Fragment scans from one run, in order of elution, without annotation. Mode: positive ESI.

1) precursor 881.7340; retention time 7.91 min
STRONG [> 25 %]: 741.4818, 710.2391, 574.5134, 573.4825, 467.2439, 347.2332, 277.2129, 227.0427, 173.1303, 159.1160

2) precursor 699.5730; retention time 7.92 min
STRONG [> 25 %]: 699.5807, 639.4922, 599.5294, 417.2629, 403.2791, 381.3005, 301.2157, 133.0862
WEAK [≤ 25 %]: 410.2631, 340.2880

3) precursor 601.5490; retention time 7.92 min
STRONG [> 25 %]: 545.5010, 527.4784, 341.3040, 340.2823, 318.2155, 317.2129, 265.2543, 257.2355, 204.1860, 95.0825

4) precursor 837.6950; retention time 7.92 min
STRONG [> 25 %]: 751.4177, 595.4744, 560.3680, 544.4400, 539.3586, 531.3425, 507.4091, 452.3951, 429.2634, 264.1631

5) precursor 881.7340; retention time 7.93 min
STRONG [> 25 %]: 740.9825, 665.4849, 587.3907, 571.4619, 395.2490, 359.2465, 261.2299, 245.1900, 241.0748, 133.1049

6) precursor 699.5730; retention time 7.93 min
STRONG [> 25 %]: 640.4992, 639.4896, 420.4239, 417.2532, 403.2756, 319.2231, 161.1350
WEAK [≤ 25 %]: 363.2107, 339.2848, 143.1053

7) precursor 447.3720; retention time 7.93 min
STRONG [> 25 %]: 429.3704, 363.3236, 350.2284, 181.0879, 165.0971
WEAK [≤ 25 %]: 391.2412, 389.3353, 253.1998, 177.0858, 165.0843

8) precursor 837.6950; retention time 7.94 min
STRONG [> 25 %]: 803.5411, 799.2697, 652.3500, 637.4908, 555.3723, 475.3357, 409.3535, 339.1855, 338.1783, 131.0796

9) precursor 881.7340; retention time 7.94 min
STRONG [> 25 %]: 654.4613, 637.4502, 626.4724, 585.3914, 565.3962, 521.3002, 505.3835, 456.2964, 277.2224, 262.2557

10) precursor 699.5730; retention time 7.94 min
STRONG [> 25 %]: 639.4988, 417.2821, 417.2528, 387.2102, 382.2800, 333.1909, 319.2264, 173.1330, 133.0853, 131.0874

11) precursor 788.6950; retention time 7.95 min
STRONG [> 25 %]: 772.5837, 761.5098, 615.4333, 605.2429, 505.3446, 494.3518, 245.2149, 184.0729, 89.0612, 87.0428

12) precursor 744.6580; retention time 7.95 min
STRONG [> 25 %]: 727.5692, 698.5319, 676.6267, 602.4992, 463.3733, 395.3091, 221.1389, 177.1121, 133.0839, 89.0568

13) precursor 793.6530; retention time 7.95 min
STRONG [> 25 %]: 793.6473, 597.4881, 511.3431, 496.4057, 492.2959, 403.3222, 338.2765, 337.2818, 335.2628, 133.1069

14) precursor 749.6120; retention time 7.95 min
STRONG [> 25 %]: 747.5627, 721.5050, 689.5770, 537.4291, 525.8464, 471.3459, 465.3428, 398.4405, 255.2394, 184.0681

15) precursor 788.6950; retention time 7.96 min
STRONG [> 25 %]: 659.5181, 607.6887, 543.4910, 509.4103, 353.3146, 351.2216, 284.2598, 283.2604, 139.1163, 85.0999

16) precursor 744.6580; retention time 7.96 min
STRONG [> 25 %]: 728.5701, 727.5327, 557.2341, 387.1969, 258.2358, 221.1455, 177.1081, 133.0883, 97.1032, 89.0603

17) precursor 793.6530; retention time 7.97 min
STRONG [> 25 %]: 598.4908, 597.4818, 337.2797, 337.2649, 335.2595, 243.2189, 213.1270, 149.1294
WEAK [≤ 25 %]: 616.5320, 517.3876

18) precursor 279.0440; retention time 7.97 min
STRONG [> 25 %]: 201.0447
WEAK [≤ 25 %]: 237.9898, 202.0572, 202.0458, 193.0513, 185.1321, 150.1276, 132.9578, 123.1178, 93.0692

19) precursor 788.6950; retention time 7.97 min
STRONG [> 25 %]: 629.5354, 605.4232, 493.3768, 411.3778, 283.2596, 213.1253, 184.0704, 147.1276, 133.0860, 89.0641

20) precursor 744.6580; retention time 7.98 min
STRONG [> 25 %]: 704.3467, 647.3561, 595.4150, 465.3803, 410.1582, 387.1939, 338.1797, 284.1850, 283.2653, 136.0600

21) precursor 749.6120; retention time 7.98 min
STRONG [> 25 %]: 706.4918, 590.5571, 574.5603, 532.3607, 409.2768, 383.2970, 210.0221, 193.0574, 103.0396, 95.0928

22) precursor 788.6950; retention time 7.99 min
STRONG [> 25 %]: 644.2844, 615.4987, 557.3546, 510.3731, 507.3687, 461.0874, 375.3036, 334.2494, 279.2189, 172.1183

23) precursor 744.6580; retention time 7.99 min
STRONG [> 25 %]: 597.4497, 515.3970, 503.3163, 459.2894, 335.2577, 300.2841, 283.2612, 123.0814, 117.0983
WEAK [≤ 25 %]: 381.2931

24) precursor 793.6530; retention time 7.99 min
STRONG [> 25 %]: 617.4832, 615.4944, 599.4858, 337.2710, 335.2587, 333.2443, 261.2217
WEAK [≤ 25 %]: 597.4874, 575.3962, 499.3264

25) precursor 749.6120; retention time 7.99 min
STRONG [> 25 %]: 689.5737, 649.4890, 415.3249, 269.1745, 235.1969
WEAK [≤ 25 %]: 677.5474, 620.3933, 593.5649, 572.5439, 255.1739

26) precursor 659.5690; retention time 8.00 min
STRONG [> 25 %]: 657.5012, 600.5109, 599.5026, 575.4731, 533.4277, 525.4747, 525.4553, 386.4279, 381.3055, 261.2154

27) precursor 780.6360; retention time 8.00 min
STRONG [> 25 %]: 184.0728
WEAK [≤ 25 %]: 546.3495, 499.3614, 425.3379, 353.2795, 311.2859, 186.0858, 185.0725, 173.0547, 86.0980

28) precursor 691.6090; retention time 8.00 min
STRONG [> 25 %]: 682.0036, 409.3221, 311.2947, 185.0017
WEAK [≤ 25 %]: 505.3531, 411.2343, 409.3013, 377.2781, 346.2150, 236.1410

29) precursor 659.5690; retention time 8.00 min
STRONG [> 25 %]: 657.5099, 599.5004, 525.4668, 381.3004, 381.2515, 261.2153, 135.1151
WEAK [≤ 25 %]: 641.5250, 600.4797, 337.2734

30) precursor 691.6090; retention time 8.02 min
STRONG [> 25 %]: 630.2479, 355.2822, 353.2660, 311.2925, 99.0558
WEAK [≤ 25 %]: 691.6140, 675.4880, 409.2520, 385.7828, 179.8887

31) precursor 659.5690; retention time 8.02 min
STRONG [> 25 %]: 657.5092, 601.5180, 600.5080, 599.5103, 599.4820, 543.4640, 525.4718, 262.2223
WEAK [≤ 25 %]: 507.4539, 381.2934

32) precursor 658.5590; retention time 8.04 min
STRONG [> 25 %]: 641.5194, 599.5063, 525.4671, 449.3531, 401.3767, 377.2689, 371.2976, 329.2864, 319.2347, 233.2342

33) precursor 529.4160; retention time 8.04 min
STRONG [> 25 %]: 495.8686, 495.4144, 475.4557, 458.3705, 421.3782, 309.0985, 230.9881, 124.1187, 119.0795, 57.0615

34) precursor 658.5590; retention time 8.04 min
STRONG [> 25 %]: 627.4507, 600.5011, 599.5042, 575.2758, 381.2961, 375.2469, 321.2312, 261.2296, 243.2099, 117.0576

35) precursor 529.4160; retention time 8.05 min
STRONG [> 25 %]: 502.3797, 499.3564, 483.1729, 457.3947, 455.3994, 307.2592, 299.2851, 285.0918, 263.2252, 189.0976

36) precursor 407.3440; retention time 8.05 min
STRONG [> 25 %]: 371.2452, 344.2493, 297.2577, 283.2391, 217.1883, 203.1792, 188.1591, 170.9863, 119.0803, 83.0870

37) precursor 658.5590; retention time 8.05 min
STRONG [> 25 %]: 599.5015, 517.4037, 382.2967, 381.3031, 355.2637, 335.2603, 241.1606, 173.0963, 117.0549, 95.0796

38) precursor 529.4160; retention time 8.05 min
STRONG [> 25 %]: 514.3651, 491.3181, 456.3702, 455.3924, 401.3282, 283.2068, 268.2632, 209.1114, 187.1502, 103.1342

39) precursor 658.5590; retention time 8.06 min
STRONG [> 25 %]: 641.5131, 600.5012, 599.5094, 525.4639, 413.3029, 261.2252, 85.0632

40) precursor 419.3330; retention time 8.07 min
STRONG [> 25 %]: 153.0561
WEAK [≤ 25 %]: 372.2730, 154.0546, 141.0569, 125.0592

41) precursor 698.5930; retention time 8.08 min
STRONG [> 25 %]: 284.2669, 283.2655
WEAK [≤ 25 %]: 659.6578, 478.4143, 418.2602, 393.2970, 319.2281, 311.2964, 135.1108, 102.1292

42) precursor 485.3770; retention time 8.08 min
STRONG [> 25 %]: 485.3827
WEAK [≤ 25 %]: 444.3865, 439.2523, 429.3917, 429.2563, 303.2436, 263.2297, 185.1283, 174.1360, 161.1326

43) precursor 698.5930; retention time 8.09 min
STRONG [> 25 %]: 311.2961
WEAK [≤ 25 %]: 682.5138, 663.5063, 639.4904, 387.1898, 359.1829, 339.2723, 283.2634, 209.1142, 133.0965

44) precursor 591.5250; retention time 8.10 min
STRONG [> 25 %]: 335.2570, 314.2747, 313.2728, 279.2411, 261.2225, 243.2097, 149.1294, 93.0717, 81.0714, 67.0556

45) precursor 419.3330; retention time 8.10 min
STRONG [> 25 %]: 153.0559
WEAK [≤ 25 %]: 125.0600, 99.0458

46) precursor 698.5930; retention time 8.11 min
STRONG [> 25 %]: 312.2992, 311.2914
WEAK [≤ 25 %]: 682.5089, 506.3664, 387.2515, 340.2994, 313.3037, 133.1052, 117.0924, 109.0649

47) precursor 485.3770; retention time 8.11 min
STRONG [> 25 %]: 485.3793, 292.2111
WEAK [≤ 25 %]: 445.3773, 444.2994, 430.2570, 364.9531, 284.1284, 253.2167, 161.1327, 138.0922

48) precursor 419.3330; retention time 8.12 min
STRONG [> 25 %]: 153.0547
WEAK [≤ 25 %]: 365.2694, 165.1139, 154.0595, 141.0575, 125.0607

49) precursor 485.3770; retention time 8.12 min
STRONG [> 25 %]: 485.3733, 444.3865, 171.0331
WEAK [≤ 25 %]: 477.9743, 446.3598, 443.2694, 360.1711, 264.1850, 217.1246, 82.0703

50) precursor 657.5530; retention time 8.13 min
STRONG [> 25 %]: 375.2466

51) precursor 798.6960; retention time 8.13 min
STRONG [> 25 %]: 602.5175, 601.5200, 339.2885, 337.2724, 184.0748
WEAK [≤ 25 %]: 619.5493, 603.5276, 341.3017, 340.2864, 338.2793

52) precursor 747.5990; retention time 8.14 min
STRONG [> 25 %]: 745.6704, 493.3598, 464.1425, 351.2539, 247.2141

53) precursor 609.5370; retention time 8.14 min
STRONG [> 25 %]: 313.2722, 283.2639
WEAK [≤ 25 %]: 591.4912, 353.2619, 314.2582, 311.2944, 284.2669, 279.2339, 261.2208, 125.1359

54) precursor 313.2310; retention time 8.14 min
STRONG [> 25 %]: 271.2366, 257.2600, 247.2121, 187.1727, 173.1360, 137.1311, 133.1012, 131.1114, 111.1211, 103.0721

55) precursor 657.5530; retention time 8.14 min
STRONG [> 25 %]: 375.2487, 312.2974

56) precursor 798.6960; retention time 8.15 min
STRONG [> 25 %]: 602.5247, 601.5190, 340.2928, 339.2897, 338.2764, 337.2746, 184.0732
WEAK [≤ 25 %]: 619.5253, 339.4048, 263.2329

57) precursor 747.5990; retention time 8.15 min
STRONG [> 25 %]: 732.5781, 647.4836, 562.4766, 467.2730, 418.3337, 378.2474, 315.2235, 313.3058, 220.1340, 173.0551

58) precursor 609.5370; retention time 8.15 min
STRONG [> 25 %]: 313.2729, 311.2943, 283.2639
WEAK [≤ 25 %]: 591.5086, 353.2684, 314.2793, 312.2979, 284.2662, 277.2167, 95.0886

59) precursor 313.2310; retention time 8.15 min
STRONG [> 25 %]: 207.2168, 181.1642, 167.0696, 160.1432, 151.1615, 125.1315, 83.0822, 67.0546
WEAK [≤ 25 %]: 295.2631, 277.2194

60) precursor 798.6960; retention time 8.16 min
STRONG [> 25 %]: 601.5176, 339.2881, 337.2735, 184.0737
WEAK [≤ 25 %]: 602.5303, 602.5057, 340.2982, 338.2742, 185.0809, 86.1149

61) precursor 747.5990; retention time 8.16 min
STRONG [> 25 %]: 661.5162, 625.3932, 591.5471, 467.3030, 340.2955, 253.0596, 169.0502, 152.0074, 135.9888, 95.0869

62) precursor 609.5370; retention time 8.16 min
STRONG [> 25 %]: 311.2939
WEAK [≤ 25 %]: 353.2718, 313.2962, 313.2726, 312.3151, 312.2976, 284.2686, 283.2627

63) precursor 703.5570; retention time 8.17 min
STRONG [> 25 %]: 685.5329, 663.0569, 657.5081, 613.4839, 327.1609, 201.1749, 133.1035
WEAK [≤ 25 %]: 533.4311, 455.3284

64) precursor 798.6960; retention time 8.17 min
STRONG [> 25 %]: 602.5229, 601.5217, 339.2888, 337.2736, 184.0710
WEAK [≤ 25 %]: 603.5192, 340.2897, 338.2871, 338.2672, 163.1506

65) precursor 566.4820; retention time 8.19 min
STRONG [> 25 %]: 311.2945
WEAK [≤ 25 %]: 313.3138, 312.2973, 284.2660, 283.2645

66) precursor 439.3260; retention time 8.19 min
STRONG [> 25 %]: 423.3824, 409.4391, 341.3083, 327.2524, 321.2841, 253.2584, 244.1815, 213.1152, 176.1145, 89.0569

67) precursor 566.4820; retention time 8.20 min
STRONG [> 25 %]: 311.2952, 283.2629
WEAK [≤ 25 %]: 312.2963, 284.2688

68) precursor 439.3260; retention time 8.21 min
STRONG [> 25 %]: 430.9587, 383.1984, 379.3506, 331.2441, 239.1379, 217.1838, 155.0881, 122.1075, 89.0652
WEAK [≤ 25 %]: 201.1633

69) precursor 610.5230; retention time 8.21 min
STRONG [> 25 %]: 312.2984, 311.2951
WEAK [≤ 25 %]: 591.4974, 353.2621, 313.3029, 313.2754, 81.0699

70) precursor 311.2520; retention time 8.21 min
STRONG [> 25 %]: 270.2700, 270.0679, 269.0876

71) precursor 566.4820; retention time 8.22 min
STRONG [> 25 %]: 311.2952, 283.2639
WEAK [≤ 25 %]: 312.2986, 284.2654

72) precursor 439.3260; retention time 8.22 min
STRONG [> 25 %]: 396.3341, 384.2275, 325.2554, 241.1488, 204.1565, 177.1215, 170.9827, 161.1385, 149.1344, 107.0837

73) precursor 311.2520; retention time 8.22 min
STRONG [> 25 %]: 270.2818, 239.2361, 215.1990, 145.1268, 83.0882
WEAK [≤ 25 %]: 305.1357, 281.2533, 95.0845, 83.0813, 81.0727

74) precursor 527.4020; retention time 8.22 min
STRONG [> 25 %]: 489.3080

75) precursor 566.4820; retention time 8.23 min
STRONG [> 25 %]: 311.2983, 283.2633
WEAK [≤ 25 %]: 550.5601, 312.3157, 312.2940, 284.2708, 282.2799

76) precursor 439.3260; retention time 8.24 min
STRONG [> 25 %]: 390.7537, 239.1834, 187.0092, 172.1246, 116.0531, 107.0901
WEAK [≤ 25 %]: 398.2177, 297.1310, 175.0064, 109.0966

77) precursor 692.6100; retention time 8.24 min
STRONG [> 25 %]: 353.2650

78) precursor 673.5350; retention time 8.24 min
STRONG [> 25 %]: 673.5449, 615.4919, 591.3649, 418.2724, 354.1592, 351.1617, 337.2667, 292.3119, 279.2253, 155.0684

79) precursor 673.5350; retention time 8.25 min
STRONG [> 25 %]: 502.3644, 459.3088, 418.2526, 393.1334, 391.3506, 336.2222, 333.1981, 283.2639, 226.0455, 187.1432

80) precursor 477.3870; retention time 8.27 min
STRONG [> 25 %]: 477.3914, 414.1350, 414.1151, 398.1093, 396.1116, 70.0717
WEAK [≤ 25 %]: 355.1025, 355.0816, 297.0155, 81.0664

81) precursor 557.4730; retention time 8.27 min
STRONG [> 25 %]: 515.4152, 459.2914, 446.2920, 347.1819, 280.2362, 245.2221, 173.1350, 165.1332, 159.1150, 150.1338

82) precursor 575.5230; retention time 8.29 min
STRONG [> 25 %]: 557.4728, 431.4006, 353.3167, 319.2684, 313.2859, 313.2693, 263.2394, 135.1220, 95.0848, 91.0536

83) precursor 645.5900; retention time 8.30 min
STRONG [> 25 %]: 177.0566, 145.0300, 124.0884
WEAK [≤ 25 %]: 627.5200, 531.3476, 503.4756, 187.1499, 161.1338, 146.0357, 111.1209

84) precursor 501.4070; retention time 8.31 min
STRONG [> 25 %]: 477.2754, 102.1270
WEAK [≤ 25 %]: 457.1218, 367.2776, 297.1460, 237.1230, 221.1213, 171.1184, 149.0455, 104.1359

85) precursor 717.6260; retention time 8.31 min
STRONG [> 25 %]: 587.3887, 463.2274, 421.3033, 417.1906, 381.3037, 380.2123, 365.2038, 349.2413, 279.2240, 186.0917

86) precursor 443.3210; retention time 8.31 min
STRONG [> 25 %]: 443.3230
WEAK [≤ 25 %]: 425.3370, 329.1221, 296.1762, 280.0443, 260.1765, 199.1505, 188.1200, 163.1356, 129.0830

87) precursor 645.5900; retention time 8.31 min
STRONG [> 25 %]: 177.0528, 145.0295
WEAK [≤ 25 %]: 627.5362, 507.3701, 483.4417, 337.2807, 224.2030, 145.1014, 133.0998, 117.0347

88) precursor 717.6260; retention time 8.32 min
STRONG [> 25 %]: 698.5555, 679.4575, 662.5346, 621.5385, 521.2332, 463.3306, 460.3563, 434.2162, 279.9398, 198.8647

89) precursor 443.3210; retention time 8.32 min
STRONG [> 25 %]: 263.2007, 253.1566
WEAK [≤ 25 %]: 429.3799, 401.2267, 357.0295, 217.1224, 213.1243, 205.0903, 203.1093, 197.1377

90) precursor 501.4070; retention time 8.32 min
STRONG [> 25 %]: 102.1293
WEAK [≤ 25 %]: 455.1941, 427.3470, 418.2956, 399.2538, 211.1440, 209.1121, 206.0948, 205.1571, 151.1547

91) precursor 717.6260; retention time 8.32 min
STRONG [> 25 %]: 704.8848, 677.4240, 576.5124, 515.3650, 460.3565, 329.1997, 321.2301, 319.2202, 293.2135, 279.2298

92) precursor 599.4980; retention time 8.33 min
STRONG [> 25 %]: 318.2158, 317.2097
WEAK [≤ 25 %]: 543.4796, 527.4841, 525.4460, 500.3784, 499.3793, 319.2260, 261.2250, 93.0693

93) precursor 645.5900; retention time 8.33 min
STRONG [> 25 %]: 627.5356, 367.3192, 353.1669, 177.0547
WEAK [≤ 25 %]: 629.4691, 335.2653, 299.2511, 161.1373, 145.0315, 127.0708

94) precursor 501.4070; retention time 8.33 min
STRONG [> 25 %]: 102.1300
WEAK [≤ 25 %]: 409.3887, 337.2718, 262.2574, 147.1271, 119.0922, 103.1280

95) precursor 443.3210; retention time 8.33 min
STRONG [> 25 %]: 274.8077, 203.1037, 181.0830, 177.1605, 149.1342, 147.1147, 137.0977, 133.1005, 93.0743, 83.0174

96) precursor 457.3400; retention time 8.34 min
STRONG [> 25 %]: 427.3452, 417.2525, 411.1860, 361.2029, 347.1775, 305.1318, 259.1782, 178.1294, 177.1269, 95.0865

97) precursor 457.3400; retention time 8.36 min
STRONG [> 25 %]: 411.1621, 401.2277, 361.2088, 361.1927, 356.3037, 317.7098, 259.2444, 257.0482, 249.0881
WEAK [≤ 25 %]: 414.7454

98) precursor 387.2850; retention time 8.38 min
STRONG [> 25 %]: 345.1635, 345.0649, 319.2786, 305.1914, 263.2437, 235.1448, 199.1564, 156.0658, 149.1354, 107.0868

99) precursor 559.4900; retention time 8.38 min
STRONG [> 25 %]: 541.4557, 445.3957, 431.3891, 277.2246, 219.0782, 175.1520, 161.1272, 145.1042, 131.0920, 75.8825

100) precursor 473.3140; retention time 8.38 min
STRONG [> 25 %]: 361.1957
WEAK [≤ 25 %]: 439.3513, 418.2619, 417.2514, 362.1996, 305.1404, 305.1206, 261.2140, 201.1739, 193.0766

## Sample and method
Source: Lecanicillium psalliotae
Instrument: Xevo TQ MS
Study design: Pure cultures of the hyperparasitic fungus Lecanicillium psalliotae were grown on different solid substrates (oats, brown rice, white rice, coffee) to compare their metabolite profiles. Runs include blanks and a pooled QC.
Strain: H35
Medium: white rice
Title: L psaliote H35 pure compared on three substrates
Accession: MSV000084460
